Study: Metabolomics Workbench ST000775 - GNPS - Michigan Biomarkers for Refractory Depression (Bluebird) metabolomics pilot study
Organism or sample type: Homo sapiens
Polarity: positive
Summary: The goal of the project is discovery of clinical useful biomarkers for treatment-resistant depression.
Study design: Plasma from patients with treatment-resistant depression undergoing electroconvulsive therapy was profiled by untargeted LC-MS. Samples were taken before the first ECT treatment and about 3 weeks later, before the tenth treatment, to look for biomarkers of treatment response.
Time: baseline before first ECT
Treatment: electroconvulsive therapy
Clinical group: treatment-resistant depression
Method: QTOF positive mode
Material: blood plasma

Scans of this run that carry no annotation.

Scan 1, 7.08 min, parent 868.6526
184.0730	0.10
810.5988	1.00
868.6464	0.24

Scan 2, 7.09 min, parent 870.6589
184.0736	0.10
812.6132	1.00
870.6655	0.16

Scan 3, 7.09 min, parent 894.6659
184.0735	0.09
836.6132	1.00
894.6634	0.20

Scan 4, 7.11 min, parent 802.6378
184.0733	0.20
742.5673	0.03
744.5870	1.00
774.5974	0.02
775.6024	0.02

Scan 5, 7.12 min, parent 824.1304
184.0732	0.41
185.0779	0.03
630.5511	0.03
651.5301	0.13
652.5312	0.08
775.5189	0.16
776.5260	0.11
812.6105	1.00
813.6118	0.88
814.6196	0.05

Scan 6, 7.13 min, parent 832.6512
184.0731	0.16
649.5130	0.08
773.5067	0.10
774.5980	1.00
812.6117	0.04

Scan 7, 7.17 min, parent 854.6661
184.0737	0.11
795.6053	0.04
796.6178	1.00
854.6676	0.15

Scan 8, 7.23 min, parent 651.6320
252.2629	0.03
264.2666	0.35
282.2793	0.06
334.2419	0.03
504.5084	0.03
516.5095	0.10
534.5202	1.00
552.5340	0.30

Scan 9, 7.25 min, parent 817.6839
184.0728	0.30
758.5191	0.08
759.5546	0.07
759.6329	1.00
817.6782	0.44

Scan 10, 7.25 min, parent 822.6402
184.0729	0.19
185.0760	0.02
763.5219	0.01
763.5956	0.07
764.6031	0.44
822.6306	1.00

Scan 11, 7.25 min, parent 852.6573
184.0722	0.13
794.6034	1.00
852.6456	0.21

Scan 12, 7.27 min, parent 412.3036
162.9471	0.34
217.0217	0.10
218.0238	0.12
222.0138	0.08
232.9811	0.23
236.2345	0.11
293.0104	0.11
319.2014	0.08
403.3064	0.38
412.3066	1.00

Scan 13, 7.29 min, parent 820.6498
184.0742	0.19
762.5984	1.00

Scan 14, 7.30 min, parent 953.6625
184.0739	0.14
758.5560	0.02
759.6309	1.00
953.6631	0.26

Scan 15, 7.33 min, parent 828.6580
184.0739	0.19
768.5134	0.03
769.4989	0.04
770.6057	1.00

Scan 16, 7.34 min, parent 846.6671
184.0742	0.12
788.6129	1.00
846.6636	0.15

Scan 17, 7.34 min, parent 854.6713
184.0734	0.12
796.6207	1.00
854.6737	0.14

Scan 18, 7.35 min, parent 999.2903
281.0529	0.12
355.0731	0.13
356.0722	0.11
371.1020	0.10
372.1022	0.09
429.0955	0.13
430.1108	0.08
446.1116	0.11
964.2781	0.09
999.2980	1.00

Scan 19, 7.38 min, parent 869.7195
184.0746	0.19
811.6664	1.00
869.7203	0.12

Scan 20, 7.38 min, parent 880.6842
184.0730	0.10
822.6337	1.00
880.6926	0.13

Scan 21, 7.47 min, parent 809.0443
184.0742	1.00
625.5133	0.26
625.5558	0.13
626.5314	0.16
749.5452	0.62
750.5516	0.18
750.5856	0.20
784.5987	0.14
788.6030	0.15
789.6180	0.14

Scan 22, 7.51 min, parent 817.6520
184.0733	0.45
185.0773	0.10
186.0785	0.05
758.5673	0.10
759.5695	1.00
814.6282	0.02
815.0360	0.02

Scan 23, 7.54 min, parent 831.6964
184.0735	0.34
773.6491	0.57
831.6903	1.00

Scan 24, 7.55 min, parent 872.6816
184.0733	0.11
814.6296	1.00
872.6691	0.29

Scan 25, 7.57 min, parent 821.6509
184.0726	0.01
638.5818	0.12
762.5739	0.24
763.5983	0.09
819.0107	0.01
821.6440	1.00

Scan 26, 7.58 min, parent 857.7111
184.0730	0.17
799.6581	1.00
857.7041	0.14

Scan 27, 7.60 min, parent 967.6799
184.0736	0.12
773.6455	1.00
967.6815	0.25

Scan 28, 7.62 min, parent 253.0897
59.0630	0.45
88.9377	0.03
114.9520	0.02
116.9686	0.71
134.9787	0.06
152.9899	0.03
195.0364	1.00
253.0883	0.13

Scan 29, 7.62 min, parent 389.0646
116.9685	0.28
134.9783	0.04
195.0364	1.00
371.0531	0.23
389.0642	0.07

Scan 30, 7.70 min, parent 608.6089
369.3613	0.16
384.1414	0.10
439.1948	0.19
440.2060	0.36
495.2597	0.21
496.2648	1.00
552.3223	0.62
573.4908	0.12
590.5753	0.10
608.6085	0.33

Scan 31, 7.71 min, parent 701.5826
59.0638	1.00
184.0706	0.64
264.2460	0.19
538.4813	0.17
586.5164	0.06
603.5225	0.18
603.5371	0.06
624.4833	0.18

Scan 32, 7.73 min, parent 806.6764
184.0735	0.34
385.2678	0.05
386.2755	0.08
421.3352	0.04
586.5876	0.04
623.4879	0.04
665.5751	0.10
748.6136	1.00
777.1025	0.05
777.5974	0.04

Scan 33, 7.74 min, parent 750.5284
88.0779	0.06
184.0727	0.16
185.0754	0.05
361.2757	0.03
551.3237	0.09
607.3850	0.09
609.4883	0.06
663.4291	0.04
663.4570	0.11
750.5284	1.00

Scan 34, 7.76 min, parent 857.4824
116.9707	0.02
184.0741	0.17
185.0780	0.03
195.0356	0.25
798.6390	0.03
799.6578	1.00
813.6935	0.05
854.6990	0.02
857.4811	0.57

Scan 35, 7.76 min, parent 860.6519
184.0756	0.15
554.3369	0.07
776.5920	0.06
801.0851	0.07
802.6374	1.00
809.6467	0.15
830.6255	0.11
830.6530	0.07
835.6627	0.15
860.6466	0.99

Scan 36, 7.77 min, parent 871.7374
184.0735	0.19
813.6765	1.00
871.7323	0.13

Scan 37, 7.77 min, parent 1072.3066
184.0726	0.06
281.0507	0.04
341.0194	0.04
355.0668	0.24
371.1003	0.22
429.0800	0.09
445.1175	0.08
813.6671	0.11
1037.2644	0.11
1072.3002	1.00

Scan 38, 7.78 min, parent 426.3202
86.0984	0.02
118.9234	0.03
162.9474	0.17
180.9562	0.02
184.0733	0.03
222.0205	0.06
264.2722	0.15
417.3148	0.18
417.8147	0.03
426.3200	1.00

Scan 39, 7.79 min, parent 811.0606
184.0735	0.26
626.5748	0.07
627.5853	0.64
628.5974	0.07
750.5630	0.04
750.5914	0.05
751.5787	1.00
752.5836	0.14
787.6630	0.04
808.5875	0.04

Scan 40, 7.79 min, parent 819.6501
184.0744	0.33
604.6008	0.06
612.6153	0.06
630.6188	0.10
636.6337	0.04
760.5768	0.07
760.6216	0.13
761.5851	1.00
790.1173	0.11
813.6888	0.08

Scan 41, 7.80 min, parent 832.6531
184.0747	0.09
612.6097	0.04
630.6160	0.04
652.6224	0.02
670.6438	0.03
691.5975	0.02
774.6311	0.67
803.1140	0.04
803.6287	0.01
832.6599	1.00

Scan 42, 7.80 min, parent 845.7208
184.0742	0.20
787.6639	1.00
845.7170	0.15

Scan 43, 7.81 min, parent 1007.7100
184.0738	0.13
813.6804	1.00
1007.7069	0.21

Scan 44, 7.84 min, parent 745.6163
184.0724	0.08
236.2343	0.02
264.2657	0.04
586.5897	0.30
604.5378	0.06
604.6013	0.78
684.5740	0.03
727.5948	0.06
727.6206	0.06
745.6089	1.00

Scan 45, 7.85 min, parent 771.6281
184.0737	0.03
264.2697	0.05
390.3727	0.02
612.6043	0.23
630.6141	0.73
710.5827	0.03
753.6286	0.09
771.6232	1.00

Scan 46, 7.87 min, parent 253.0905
59.0633	0.37
88.9379	0.03
114.9521	0.02
116.9688	0.69
134.9781	0.06
152.9900	0.02
195.0367	1.00
253.0898	0.10

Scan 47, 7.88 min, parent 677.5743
59.0628	0.50
369.3495	0.06
406.2929	0.02
429.3988	0.02
579.5266	1.00
579.5807	0.26
617.1718	0.48
617.1974	0.15
617.2227	0.03

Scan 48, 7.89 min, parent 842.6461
184.0736	0.37
185.0771	0.03
680.6150	0.03
766.6501	0.04
776.5856	0.03
783.5680	0.05
784.5782	1.00
835.6460	0.03
835.6793	0.06
839.9835	0.02

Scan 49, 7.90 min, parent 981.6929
184.0735	0.13
787.6600	1.00
813.6847	0.03
981.6887	0.22

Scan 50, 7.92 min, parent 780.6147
184.0731	0.07
322.3456	0.05
335.3328	0.06
361.2736	1.00
420.3225	0.72
484.2868	0.08
550.6255	0.04
639.5652	0.44
721.4793	0.06
762.5815	0.05

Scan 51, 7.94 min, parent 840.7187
184.0733	0.80
185.0751	0.09
657.6089	0.03
780.5978	0.02
781.5928	0.10
782.5636	1.00
822.6885	0.05
837.9829	0.02

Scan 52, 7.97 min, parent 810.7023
184.0734	0.07
264.2689	0.24
282.2805	0.03
612.6042	0.15
614.6221	0.02
627.5844	0.02
630.6165	0.48
648.6213	0.07
751.5717	0.06
792.6685	1.00

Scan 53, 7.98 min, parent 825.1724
184.0734	1.00
641.6033	0.28
653.5978	0.06
765.5942	0.38
766.6022	0.20
776.5954	0.15
777.5916	0.10
813.6833	0.50
814.6858	0.43
825.1605	0.28

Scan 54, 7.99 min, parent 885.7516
184.0729	0.13
786.5986	0.03
825.6703	0.11
826.6662	0.03
827.6885	1.00

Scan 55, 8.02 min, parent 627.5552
327.2531	0.22
328.2593	0.17
353.2700	0.27
354.2726	0.41
355.2806	0.18
356.2898	0.18
382.3066	0.22
384.3203	0.20
522.4572	1.00
592.5338	0.25

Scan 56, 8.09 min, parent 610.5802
59.0643	0.75
264.2529	0.28
266.9970	0.23
311.2622	0.33
313.2719	0.27
337.2787	0.24
339.3003	0.21
355.0703	0.28
575.4976	1.00
575.5637	0.23

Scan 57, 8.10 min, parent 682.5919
88.0768	0.24
339.2931	0.08
496.2841	0.03
497.2737	0.04
552.3251	0.03
553.3296	0.05
609.3973	0.06
664.6161	0.08
665.4652	0.25
682.6017	1.00

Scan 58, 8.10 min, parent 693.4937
59.0628	0.32
236.2360	0.08
295.1954	0.18
321.2099	0.69
377.2397	0.12
499.4277	0.16
576.5562	0.15
576.5753	0.15
594.5733	0.12
633.4729	1.00

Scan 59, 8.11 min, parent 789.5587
116.9683	0.05
184.0729	0.45
185.0751	0.06
195.0358	1.00

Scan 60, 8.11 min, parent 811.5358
184.0728	0.34
217.0170	0.42
262.2543	0.06
263.2566	0.04
617.1799	0.07
617.5096	1.00
631.6206	0.19
752.5806	0.06
793.6702	0.52
811.5319	0.35
